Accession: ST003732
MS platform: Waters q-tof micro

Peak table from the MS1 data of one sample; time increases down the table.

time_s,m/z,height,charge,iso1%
341,710.516,4.4e3,-,-
341,862.665,2.8e3,1,67
341,810.600,1.8e3,1,68
341,709.517,9.6e3,1,38
341,788.617,4.8e3,-,-
341,719.562,1.4e3,-,-
341,615.590,1.4e3,-,-
341,736.538,1.4e3,-,-
341,688.587,8.4e3,1,47
341,842.572,1.8e3,-,-
341,693.544,1.1e4,1,49
341,746.593,6.8e3,-,-
341,802.567,5.1e3,1,56
341,825.610,3.1e3,-,-
341,666.637,2.0e3,-,-
341,758.588,2.0e3,-,-
342,828.685,8.5e3,-,-
342,820.584,8.1e3,1,49
342,768.589,7.0e3,1,51
342,690.602,7.0e3,1,44
342,819.654,4.7e3,-,-
342,829.675,3.6e3,-,-
342,657.579,2.4e3,-,-
342,535.510,2.3e3,-,-
342,834.616,2.2e3,1,51
342,716.616,1.8e3,-,-
342,832.652,1.7e3,1,73
342,839.606,1.7e3,-,-
342,830.694,1.5e3,-,-
342,628.550,1.4e3,-,-
342,341.305,1.1e4,1,24
342,778.657,3.0e3,1,57
342,875.634,2.7e3,-,-
342,841.644,2.2e3,-,-
342,287.237,1.9e3,-,-
342,655.536,1.9e3,-,-
342,725.397,1.4e3,-,-
342,792.569,1.4e3,-,-
343,645.539,9.3e3,1,43
343,734.573,6.7e3,1,47
343,848.650,3.6e3,-,-
343,650.573,1.7e3,-,-
343,736.545,1.5e3,-,-
343,361.276,1.5e3,-,-
343,854.663,4.6e3,1,49
343,874.634,4.1e3,-,-
343,874.651,2.6e3,-,-
343,392.293,1.8e3,-,-
344,752.558,6.5e3,1,45
344,666.602,5.6e3,-,-
344,589.555,1.5e3,-,-
344,726.542,2.5e3,-,-
344,803.667,2.1e3,-,-
344,944.711,1.9e3,1,53
344,771.617,1.8e3,1,52
344,876.668,1.6e3,-,-
344,622.549,4.7e3,1,26
344,668.610,1.4e3,-,-
344,918.695,1.0e4,1,57
344,851.636,1.7e3,-,-
344,698.597,1.4e3,-,-
345,663.455,1.1e4,1,42
345,569.513,4.2e3,1,45
345,850.622,1.9e3,-,-
345,776.632,1.5e3,-,-
345,621.546,1.0e4,-,-
345,1186.019,9.7e3,1,86
345,1160.007,3.9e3,1,68
345,383.329,1.4e3,-,-
345,342.308,1.4e3,-,-
345,914.661,3.3e3,1,42
345,808.622,2.5e3,-,-
345,661.507,5.0e3,-,-
345,685.500,3.1e3,1,36
345,338.342,2.8e3,-,-
345,311.259,4.5e3,1,25
345,758.603,3.6e3,1,39
345,812.657,1.5e3,-,-
346,852.683,4.3e3,-,-
346,763.633,3.0e3,1,16
346,787.615,2.8e3,-,-
346,791.563,2.7e3,-,-
346,632.601,1.6e3,1,45
346,655.571,1.4e3,-,-
346,954.726,1.4e3,1,69
346,634.612,3.8e3,1,37
346,654.578,2.2e3,-,-
346,782.604,5.7e3,-,-
346,994.716,4.6e3,-,-
346,656.588,2.8e3,1,45
346,746.564,1.5e3,-,-
346,756.592,1.1e4,1,47
347,874.702,4.1e3,-,-
347,778.574,1.6e3,-,-
347,787.655,1.4e3,-,-
347,848.651,6.9e3,1,57
347,669.544,4.7e3,1,62
347,784.617,2.6e3,-,-
347,794.606,1.5e3,1,32
347,365.304,1.5e3,-,-
347,762.639,8.3e3,1,38
347,855.610,4.0e3,-,-
347,900.717,2.7e3,-,-
347,754.575,2.3e3,-,-
347,749.621,2.2e3,-,-
347,789.649,2.1e3,-,-
347,853.679,2.0e3,-,-
347,906.622,6.6e3,-,-
347,932.635,4.2e3,1,50
347,758.596,3.2e3,-,-
347,880.647,2.0e3,-,-
347,656.601,1.9e3,-,-
348,762.633,7.2e3,1,45
348,664.588,5.2e3,1,53
348,728.552,1.6e3,-,-
348,820.642,1.6e3,-,-
348,706.575,8.9e3,1,47
348,854.607,7.8e3,-,-
348,734.594,2.4e3,-,-
348,933.632,2.3e3,-,-
348,365.308,2.0e3,-,-
348,882.609,1.4e3,-,-
348,851.646,1.1e4,1,65
348,907.625,4.5e3,-,-
348,184.074,2.6e3,-,-
348,787.599,1.8e3,-,-
349,814.608,3.0e3,-,-
349,798.603,1.7e3,-,-
349,791.546,1.4e3,-,-
349,880.608,7.3e3,1,60
349,903.656,6.4e3,1,62
349,890.662,5.7e3,1,56
349,848.670,4.0e3,-,-
349,824.610,1.5e3,-,-
349,828.590,6.7e3,1,47
349,946.722,4.7e3,1,53
349,875.699,2.5e3,-,-
349,734.578,2.3e3,-,-
349,968.694,2.0e3,1,54
349,968.706,2.8e3,1,38
349,629.553,2.1e3,-,-
349,628.549,1.7e3,-,-
349,337.272,1.7e3,-,-
349,876.686,1.7e3,-,-
349,784.628,1.4e3,-,-
350,730.584,2.0e3,-,-
350,808.617,1.9e3,-,-
350,865.696,1.6e3,-,-
350,640.582,1.9e3,-,-
350,874.688,5.3e3,-,-
350,698.256,4.6e3,1,63
350,686.519,2.5e3,-,-
350,746.601,1.4e3,-,-
350,634.487,2.2e3,-,-
350,783.608,3.7e3,-,-
350,756.581,1.6e3,-,-
351,685.517,4.1e3,-,-
351,680.649,1.5e3,-,-
351,840.673,2.4e3,1,33
351,577.528,1.6e3,-,-
351,877.655,3.1e3,1,34
351,846.678,2.7e3,1,54
351,849.659,1.5e3,-,-
351,722.515,1.5e3,-,-
351,603.528,1.5e3,-,-
351,806.600,1.4e3,-,-
351,902.716,1.4e3,-,-
352,852.686,5.5e3,1,53
352,876.650,3.4e3,-,-
352,664.641,3.3e3,1,47
352,902.699,1.8e3,1,86
352,809.651,5.7e3,-,-
352,916.669,1.5e3,-,-
352,894.696,1.2e4,1,63
352,872.615,2.5e3,-,-
352,688.590,1.6e3,-,-
353,762.636,9.1e3,1,51
353,690.651,7.4e3,1,61
353,808.662,2.5e3,-,-
353,709.517,2.2e3,-,-
353,719.699,1.7e3,1,47
353,736.570,1.6e3,-,-
354,389.306,2.6e3,1,21
354,808.648,2.5e3,-,-
354,720.572,1.7e3,-,-
354,634.541,1.7e3,-,-
354,652.635,1.1e4,1,43
354,632.539,9.9e3,-,-
354,721.508,3.0e3,-,-
354,846.601,1.7e3,-,-
354,794.612,1.7e3,-,-
355,822.600,4.1e3,-,-
355,708.511,3.3e3,-,-
355,638.631,1.8e3,-,-
355,823.613,1.5e3,-,-
355,831.660,1.4e3,-,-
355,659.578,2.2e3,-,-
355,638.620,2.7e3,1,43
355,186.221,1.5e3,-,-
355,824.618,1.2e4,1,62
